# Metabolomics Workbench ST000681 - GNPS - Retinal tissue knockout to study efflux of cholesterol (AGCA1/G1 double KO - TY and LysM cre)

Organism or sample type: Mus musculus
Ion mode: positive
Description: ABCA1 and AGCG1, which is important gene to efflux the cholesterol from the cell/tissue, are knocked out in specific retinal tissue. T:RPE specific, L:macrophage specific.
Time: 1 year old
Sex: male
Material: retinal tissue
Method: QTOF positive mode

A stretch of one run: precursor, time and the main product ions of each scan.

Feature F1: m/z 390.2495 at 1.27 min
163.075 56
164.080 35
249.160 33
279.173 40
291.253 47
314.208 49
314.234 47
335.128 100
361.188 46
361.234 42

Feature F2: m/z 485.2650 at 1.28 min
59.064 32
71.062 25
133.065 61
291.159 54
314.209 26
335.128 50
361.230 24
425.151 40
425.237 35
425.347 100

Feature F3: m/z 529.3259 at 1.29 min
59.062 31
291.162 5
335.127 8
388.289 9
425.142 5
425.246 5
425.341 7
485.261 15
485.294 7
529.327 100

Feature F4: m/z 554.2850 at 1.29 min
388.286 10
413.269 88
425.345 5
485.272 7
529.326 100
554.286 63

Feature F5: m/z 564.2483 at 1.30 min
119.085 11
133.065 51
279.123 19
413.197 62
413.268 100
503.187 20
529.325 52
547.270 26
554.286 67
554.427 10

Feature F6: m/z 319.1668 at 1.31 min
59.071 27
119.084 57
123.116 57
131.083 79
134.101 100
147.064 21
170.090 45
174.138 91
185.191 24
247.077 81

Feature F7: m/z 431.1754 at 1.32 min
221.117 8
223.053 8
281.213 14
309.206 32
319.167 7
332.331 28
341.095 11
358.368 30
375.112 15
431.174 100

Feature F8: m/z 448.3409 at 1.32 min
223.051 10
279.117 6
309.208 10
319.049 5
332.332 9
335.180 5
358.368 12
375.112 15
431.174 100
448.340 50

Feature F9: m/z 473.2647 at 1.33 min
59.064 52
133.065 13
231.101 5
249.113 34
309.169 7
375.112 7
431.172 45
448.340 28
456.243 5
473.264 100

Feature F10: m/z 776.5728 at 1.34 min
133.086 5
177.114 5
547.332 18
586.453 5
591.359 7
722.502 26
732.546 100
776.573 72

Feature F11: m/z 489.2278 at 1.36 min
59.063 25
119.087 7
249.114 5
341.275 5
400.337 100
416.212 4
471.172 12
471.284 5
472.275 6
489.232 19

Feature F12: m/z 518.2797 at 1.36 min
88.113 7
159.064 8
184.073 100
381.300 7
400.339 30
416.220 5
478.336 4
489.217 10
496.338 97
